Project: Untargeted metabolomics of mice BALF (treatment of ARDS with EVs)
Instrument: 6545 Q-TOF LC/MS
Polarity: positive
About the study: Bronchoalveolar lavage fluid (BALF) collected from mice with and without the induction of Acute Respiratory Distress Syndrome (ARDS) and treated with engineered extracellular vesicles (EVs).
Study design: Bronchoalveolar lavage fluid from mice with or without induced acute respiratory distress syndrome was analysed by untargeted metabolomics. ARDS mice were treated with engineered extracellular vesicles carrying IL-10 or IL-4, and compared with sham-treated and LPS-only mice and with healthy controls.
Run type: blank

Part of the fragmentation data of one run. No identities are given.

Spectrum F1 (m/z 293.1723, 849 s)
strong (>30%): 293.173
weak (<5%): 149.120 151.077 171.113 191.068 195.136 217.114 225.145 231.949 234.112 242.963 244.123 251.198 260.923 261.004 274.932 275.159 284.147

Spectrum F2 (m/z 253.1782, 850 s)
strong (>30%): 253.177
medium (5-30%): 97.064 127.113 207.210 220.970 235.169
weak (<5%): 83.085 111.112 123.119 125.971 153.160 153.184 169.116 175.146 197.081 217.198 220.811 220.931 222.930 234.887 235.129 235.204

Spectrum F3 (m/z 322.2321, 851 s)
strong (>30%): 60.082 123.083 289.920 290.924 290.958 303.875 305.009
medium (5-30%): 149.023 236.286 256.919 257.919 258.125 258.899 258.964 261.107 277.168 286.222 287.181 289.903 290.054 302.949 304.184 305.089 305.120 305.210 305.264

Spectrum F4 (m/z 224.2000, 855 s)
strong (>30%): 224.200
medium (5-30%): 83.084 178.908 192.938 208.126
weak (<5%): 155.069 167.072 192.045 192.066 192.995 193.032 206.946 207.133 210.970

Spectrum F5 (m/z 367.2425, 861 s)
strong (>30%): 277.143 335.218 349.227 367.245
medium (5-30%): 56.963 95.087 109.101 119.049 123.080 141.128 145.106 158.962 173.128 183.104 185.134 238.151 243.207 249.024 257.000 261.078 267.103 284.096 285.084 287.004 288.035 302.907 303.089 307.185 317.206 318.211 321.171 321.192 332.233 335.181 349.169 349.273

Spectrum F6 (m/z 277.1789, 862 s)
strong (>30%): 277.179
medium (5-30%): 221.118 244.993 249.187
weak (<5%): 203.105 217.196 230.961 244.937 245.245 245.896 258.992 259.171 260.831

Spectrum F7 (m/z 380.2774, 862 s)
strong (>30%): 380.279
medium (5-30%): 338.778 362.269 369.264
weak (<5%): 111.007 113.093 132.040 162.087 183.051 215.147 218.040 264.191 267.192 283.129 315.865 316.902 322.714 338.823 345.202 346.381 348.125 348.168 348.236 349.128 354.931 355.887 362.732 363.162 363.202 363.251 364.223 364.746 371.086 371.227

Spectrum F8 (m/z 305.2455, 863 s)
strong (>30%): 305.245
weak (<5%): 97.966 193.083 227.162 228.039 242.205 252.207 262.152 269.206 272.944 272.995 273.101 273.138 273.162 286.922 286.956 287.086 287.165 287.199 287.214 288.223 289.144

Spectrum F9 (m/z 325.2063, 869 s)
strong (>30%): 209.117 237.112
medium (5-30%): 57.068 141.089 181.049 191.103 244.868 269.140 307.168
weak (<5%): 60.081 83.083 96.091 98.936 111.044 115.036 121.101 137.097 149.131 153.053 163.037 168.065 173.133 185.050 206.109 210.120 223.128 228.899 235.097 251.165 257.950 289.183 291.086 293.146 293.201 302.685 307.146

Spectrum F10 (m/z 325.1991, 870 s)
strong (>30%): 209.117 237.112
medium (5-30%): 57.069 78.986 81.070 109.101 112.080 115.037 123.042 178.997 191.107 251.125 269.139 293.177 293.205 325.201
weak (<5%): 69.071 83.087 107.081 110.988 111.044 123.079 131.084 137.057 138.983 139.074 195.046 195.101 210.171 219.101 229.043 249.188 265.207 279.023 282.315 289.215

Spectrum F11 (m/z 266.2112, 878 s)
strong (>30%): 266.210
weak (<5%): 83.083 125.058 193.120 202.894 233.973 234.950 235.134 241.038 248.924 249.070 249.187 250.053

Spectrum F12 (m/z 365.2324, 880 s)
strong (>30%): 333.203 365.227
medium (5-30%): 60.082 73.062 78.985 81.070 123.081 164.080 169.086 179.068 193.115 209.079 213.131 223.086 223.130 226.909 239.245 241.192 245.184 252.163 253.054 269.118 273.220 279.157 289.121 289.213 295.203 296.046 300.911 303.228 317.200 320.220 347.186 347.216 347.264 350.292

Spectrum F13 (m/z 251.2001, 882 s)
strong (>30%): 251.200
medium (5-30%): 83.045 175.146 186.970 218.975 219.015 232.913 233.116 233.149 233.194
weak (<5%): 90.089 138.994 159.118 172.926 206.115 219.100 232.986

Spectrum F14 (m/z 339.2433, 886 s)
strong (>30%): 339.247
medium (5-30%): 290.998
weak (<5%): 115.079 135.078 202.890 207.174 211.168 237.115 239.239 249.127 263.199 274.990 293.208 295.238 306.899 306.946 306.978 307.027 307.098 307.184 307.242 307.863 307.935 308.070 308.141 313.911 319.188 320.987 321.142 321.242 323.215 323.738 323.889 330.660

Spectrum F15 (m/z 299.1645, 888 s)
strong (>30%): 299.161
medium (5-30%): 266.969 267.195 267.232 281.212 281.248 283.266
weak (<5%): 115.057 129.067 137.056 139.073 141.089 151.147 167.180 197.149 217.193 221.049 225.224 234.884 234.948 239.157 245.230 249.178 254.205 263.011 263.236 266.927 267.080 267.120 268.074 278.902 280.944 281.150 282.178 282.242 283.195

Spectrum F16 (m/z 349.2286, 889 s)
strong (>30%): 125.021 195.134 285.107 299.074 301.172 304.099 314.231 317.041 317.076 317.151 317.859 317.881 317.926 317.955 324.158 326.208 331.204 331.226 332.071 332.209 332.283 333.072 333.199 333.265 333.281
medium (5-30%): 120.041 241.065 300.275 318.087 330.962 331.152 333.106

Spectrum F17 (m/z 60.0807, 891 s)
strong (>30%): 60.080
medium (5-30%): 60.044 60.055
weak (<5%): 58.787 59.976 60.216 60.337 60.355

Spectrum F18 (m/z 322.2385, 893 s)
strong (>30%): 322.241
weak (<5%): 73.063 185.158 197.116 225.133 243.016 254.072 258.028 259.026 266.202 273.203 275.156 277.111 287.144 289.127 289.919 289.976 289.998 290.132 290.923 291.101 291.142 291.190 299.062 304.209 305.066 305.162 305.202 305.265 306.206 307.139

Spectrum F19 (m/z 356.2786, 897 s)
strong (>30%): 356.278
medium (5-30%): 60.080 333.187 338.261
weak (<5%): 130.009 156.070 257.925 292.957 296.177 307.009 311.179 311.217 311.248 321.199 323.951 323.997 324.101 324.164 324.202 324.239 324.897 324.943 324.984 325.176 337.966 338.707 339.123 339.209 339.247 339.911 340.682 340.918

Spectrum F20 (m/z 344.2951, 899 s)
strong (>30%): 327.077 344.299
medium (5-30%): 60.081 241.234 281.246 327.256 328.079
weak (<5%): 145.030 216.132 240.230 247.993 285.203 295.227 309.202 309.242 311.894 312.196 312.893 313.217 321.254 327.173 327.223

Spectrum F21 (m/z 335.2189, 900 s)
strong (>30%): 335.219
medium (5-30%): 125.021 165.049 291.139 303.148 303.231
weak (<5%): 81.069 107.083 121.101 125.092 125.130 139.077 145.100 147.116 151.032 156.975 156.988 173.047 176.071 177.163 179.033 201.161 240.072 263.154 267.197 277.179 278.175 284.051 284.149 286.103 289.119 289.215 304.190 305.241 317.172 317.215

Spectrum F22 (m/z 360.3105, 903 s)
strong (>30%): 360.311
medium (5-30%): 60.082 297.141 329.158 343.154
weak (<5%): 147.116 151.110 163.075 230.000 270.069 289.256 296.261 300.818 309.242 311.225 311.258 315.257 317.143 325.239 327.980 328.080 328.211 328.248 328.286 328.870 328.917 328.936 332.156 336.714 342.069 342.948 343.250 344.157 344.745 351.392

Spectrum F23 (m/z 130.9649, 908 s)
strong (>30%): 84.960 130.963
medium (5-30%): 71.048 86.972 98.937 99.040 103.015 128.946
weak (<5%): 84.996 96.937

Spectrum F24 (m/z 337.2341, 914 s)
strong (>30%): 139.036 153.049 337.235
medium (5-30%): 60.078 80.024 94.035 107.044 111.084 113.058 123.045 125.019 129.051 135.080 137.055 138.063 139.113 151.075 165.088 167.064 179.106 181.078 184.894 185.045 186.918 210.877 227.179 249.138 249.180 260.067 265.177 272.998 276.237 279.046 290.897 305.246 319.226

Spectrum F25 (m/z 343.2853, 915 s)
strong (>30%): 61.084 93.068 97.103 163.073 240.232 247.240 281.250 307.224 311.199 312.109 325.168 325.220 327.076
medium (5-30%): 60.076 153.127 182.125 228.982 240.203 273.180 279.179 279.989 280.192 283.261 298.247 301.184 308.269 309.247 310.904 310.964 311.013 311.092 311.109 311.236 312.164 325.247 326.236

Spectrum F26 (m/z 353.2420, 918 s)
strong (>30%): 167.069 277.181 295.185 295.221 305.015 320.937 320.965 321.100 335.163 335.257 335.913 336.244
medium (5-30%): 183.136 265.175 276.333 281.191 293.253 294.209 295.257 297.098 317.169 321.136 321.209 335.073 335.218 335.283 336.193 337.417 347.086

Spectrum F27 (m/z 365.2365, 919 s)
strong (>30%): 71.083 113.056 240.133 289.197 301.132 332.844 333.026 333.156 333.182 333.236 347.156 348.266 358.010
medium (5-30%): 207.129 227.125 261.189 300.258 314.959 327.229 330.244 331.166 332.932 333.947 333.984 334.031 334.182 347.191 347.254 348.229 349.291 349.414

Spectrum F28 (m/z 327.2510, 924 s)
strong (>30%): 55.017 55.053 58.062 60.081 69.069 71.084 81.070 83.084 84.959 93.068 95.084 97.099 98.983 109.098 121.104 123.114 130.035 133.101 135.116 141.128 153.055 163.149 169.159 171.012 180.110 183.170 187.027 197.147 228.891 263.887 265.220 267.098 281.136 295.163 295.187 309.219

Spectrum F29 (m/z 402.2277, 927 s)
strong (>30%): 60.080
medium (5-30%): 119.051 384.364
weak (<5%): 57.070 70.073 77.004 87.045 88.111 105.036 125.133 127.111 139.980 146.123 150.082 150.109 151.076 165.129 184.157 186.068 189.128 212.111 282.270 297.259 307.247 311.277 324.227 335.142 335.179 338.263 366.355

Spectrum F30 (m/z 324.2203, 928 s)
strong (>30%): 324.220
medium (5-30%): 279.156 292.196
weak (<5%): 111.115 115.074 161.026 233.109 261.216 265.157 279.085 280.222 291.109 291.184 291.896 291.922 292.130 292.934 293.143 297.111 305.013 306.030 306.191 307.151 307.214 308.826

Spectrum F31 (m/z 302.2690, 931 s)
strong (>30%): 302.268
medium (5-30%): 267.194 270.285 285.208 285.276
weak (<5%): 82.048 103.075 145.124 163.074 183.098 184.176 207.165 238.955 246.139 250.880 253.215 257.230 267.230 267.267 269.882 270.784 270.853 270.910 270.961 271.042 284.002 284.234 284.260 285.130 286.056 286.301 293.129

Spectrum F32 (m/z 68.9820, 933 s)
strong (>30%): 69.044 69.070
weak (<5%): 69.104

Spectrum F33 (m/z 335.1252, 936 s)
strong (>30%): 335.125
medium (5-30%): 139.071 249.148 303.096 303.230
weak (<5%): 85.103 91.055 95.081 105.066 107.085 139.024 149.025 149.057 155.081 156.148 163.145 165.053 175.036 179.070 188.913 192.904 221.116 223.131 235.125 239.062 254.875 276.203 277.139 277.180 284.043 285.150 297.178 303.200 303.851 317.256 329.939

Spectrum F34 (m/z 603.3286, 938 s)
strong (>30%): 291.193 335.125 603.328
weak (<5%): 336.121 539.161

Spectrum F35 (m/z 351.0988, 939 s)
strong (>30%): 57.071 73.064 97.063 151.078 163.037 181.114 214.916 219.076 261.025 287.150 287.893 300.932 301.212 319.218 327.132 333.199
medium (5-30%): 97.108 150.053 153.089 181.056 200.998 235.093 251.204 254.992 257.834 261.043 270.717 276.106 287.239 289.253 291.086 305.196 313.092 327.180 333.174 333.230

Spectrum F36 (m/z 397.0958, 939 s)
strong (>30%): 91.054 217.053 261.044
medium (5-30%): 113.027 295.029
weak (<5%): 60.081 69.070 86.097 117.004 139.110 147.012 210.969 221.024 235.064 240.951 247.061 255.050 262.043 288.934 309.238 347.121 365.195 379.250 397.095

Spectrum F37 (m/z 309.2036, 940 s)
strong (>30%): 309.204
medium (5-30%): 253.144 277.092
weak (<5%): 57.068 167.140 167.163 200.937 209.150 249.178 291.102 292.985 294.093 295.098

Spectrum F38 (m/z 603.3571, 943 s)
strong (>30%): 291.229 335.124
medium (5-30%): 291.192
weak (<5%): 83.084 207.101 292.236 336.127

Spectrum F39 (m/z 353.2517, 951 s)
strong (>30%): 75.097 91.055 191.122 305.016 311.244 320.944 321.099 321.162 321.959 322.033 326.223 335.253 337.241
medium (5-30%): 103.073 140.149 179.099 183.060 194.089 256.239 266.925 268.296 288.966 290.244 308.002 317.208 321.005 321.139 321.230 322.055 335.295 336.250 337.046 351.334

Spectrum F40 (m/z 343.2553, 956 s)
strong (>30%): 343.252
medium (5-30%): 223.145 311.171 311.208 325.215
weak (<5%): 60.082 61.082 111.115 163.071 185.099 205.194 234.016 240.235 261.184 262.200 275.192 280.235 281.155 281.239 287.071 292.177 292.950 296.964 298.274 310.977 311.246 311.309 313.147 315.267 325.027 325.108 325.167 325.312 326.216 327.730 334.765
